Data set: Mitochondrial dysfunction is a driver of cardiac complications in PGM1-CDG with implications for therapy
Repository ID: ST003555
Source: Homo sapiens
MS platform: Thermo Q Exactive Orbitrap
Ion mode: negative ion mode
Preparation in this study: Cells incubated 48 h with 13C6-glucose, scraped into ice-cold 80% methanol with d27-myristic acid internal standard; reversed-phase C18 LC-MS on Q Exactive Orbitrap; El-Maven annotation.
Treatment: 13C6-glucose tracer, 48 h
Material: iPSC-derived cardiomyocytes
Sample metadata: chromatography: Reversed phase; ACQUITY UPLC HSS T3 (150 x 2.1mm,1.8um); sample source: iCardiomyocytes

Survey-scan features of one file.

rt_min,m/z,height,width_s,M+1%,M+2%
8.87,330.132,6.5e5,52,-,-
8.88,191.020,1.7e6,13,7,-
8.88,684.830,6.9e5,7,-,-
8.88,159.965,5.0e5,7,-,-
8.88,118.900,5.3e5,20,-,-
8.89,197.808,1.3e7,6,-,-
8.89,135.895,1.3e7,4,5,33
8.89,146.046,1.3e7,2,12,27
8.89,195.051,1.2e6,27,-,-
8.89,138.890,1.1e6,17,-,-
8.89,98.967,8.3e5,35,-,-
8.89,105.019,6.1e5,21,-,-
8.89,326.064,4.9e5,4,-,-
8.90,195.811,9.9e6,4,-,-
8.90,199.805,6.6e6,4,-,-
8.90,122.907,2.1e6,6,-,-
8.90,173.057,1.8e6,4,8,28
8.90,140.917,1.2e6,6,-,-
8.90,188.866,9.9e5,36,-,-
8.90,116.035,8.9e5,5,-,-
8.90,162.839,7.8e5,23,-,-
8.90,232.082,6.8e5,5,-,-
8.90,176.894,6.5e5,5,-,-
8.91,412.882,2.9e6,18,-,-
8.91,234.802,2.2e6,10,-,-
8.91,510.860,1.5e6,13,-,-
8.91,234.799,1.4e6,10,-,-
8.91,232.801,1.4e6,10,-,-
8.91,230.801,1.4e6,10,-,-
8.91,233.800,1.3e6,10,-,-
8.91,228.803,1.3e6,10,-,-
8.91,149.056,8.3e5,5,-,-
8.91,233.803,7.9e5,10,-,-
8.91,608.836,7.8e5,11,-,-
8.91,235.800,7.5e5,10,-,-
8.91,238.796,6.9e5,10,-,-
8.91,287.840,6.8e5,24,-,-
8.91,224.843,5.2e5,34,-,-
8.92,72.943,1.8e7,4,-,-
8.92,314.905,3.0e6,20,-,-
8.92,164.839,2.6e6,6,-,-
8.93,128.035,4.7e6,4,-,-
8.94,166.835,1.2e6,10,-,-
8.96,74.940,4.6e6,9,-,-
8.97,256.160,9.5e6,7,13,65
8.97,260.154,1.1e6,6,10,-
8.98,92.035,5.2e6,2,-,-
8.98,180.860,5.3e5,10,-,-
8.99,200.098,1.5e7,10,9,68
8.99,204.092,1.6e6,10,11,-
8.99,420.226,7.5e5,7,19,46
8.99,144.035,7.2e5,6,-,-
8.99,418.229,5.7e5,7,19,-
9.00,166.837,8.8e5,10,-,-
9.01,176.936,1.0e7,5,-,-
9.01,165.837,5.9e6,12,-,-
9.01,163.840,5.9e6,12,-,-
9.01,89.024,5.7e6,2,-,-
9.01,216.928,4.1e6,12,-,-
9.01,154.928,3.8e6,10,-,-
9.01,162.843,3.4e6,11,-,-
9.01,164.839,3.1e6,6,-,-
9.01,91.031,2.1e6,2,-,-
9.01,167.834,1.9e6,12,-,-
9.01,236.799,1.9e6,10,-,-
9.01,156.925,1.4e6,10,-,-
9.01,231.803,1.3e6,10,-,-
9.01,164.838,1.2e6,5,-,-
9.01,94.925,1.2e6,10,-,-
9.01,236.804,8.1e5,10,-,-
9.01,198.918,7.4e5,11,-,-
9.01,232.799,6.5e5,10,-,-
9.02,238.801,7.4e5,10,-,-
9.03,70.946,1.4e7,3,-,-
9.03,92.928,1.6e6,9,-,-
9.04,252.905,4.9e5,11,-,-
9.05,130.008,6.3e6,5,-,-
9.05,255.890,2.5e6,3,-,-
9.05,253.890,1.7e6,3,-,-
9.05,125.001,1.7e6,5,11,38
9.05,252.891,1.6e6,3,-,-
9.05,249.892,1.4e6,3,-,-
9.05,257.893,9.7e5,3,-,-
9.05,254.891,9.6e5,3,-,-
9.05,257.888,9.4e5,3,-,-
9.05,336.886,7.2e5,6,-,-
9.05,127.008,6.9e5,5,-,-
9.05,434.864,6.5e5,7,-,-
9.05,255.887,5.4e5,3,-,-
9.06,195.811,1.5e7,5,2,-
9.06,135.895,1.1e7,8,-,-
9.06,164.012,7.0e6,4,5,33
9.06,182.066,4.1e6,2,-,-
9.06,201.802,2.0e6,5,-,-
9.06,193.815,9.2e5,6,-,-
9.06,179.056,8.1e5,15,-,-
9.06,251.890,7.8e5,4,-,-
9.06,160.842,7.6e5,24,-,-
9.06,187.072,6.2e5,6,-,-
9.07,196.895,4.8e6,3,-,-
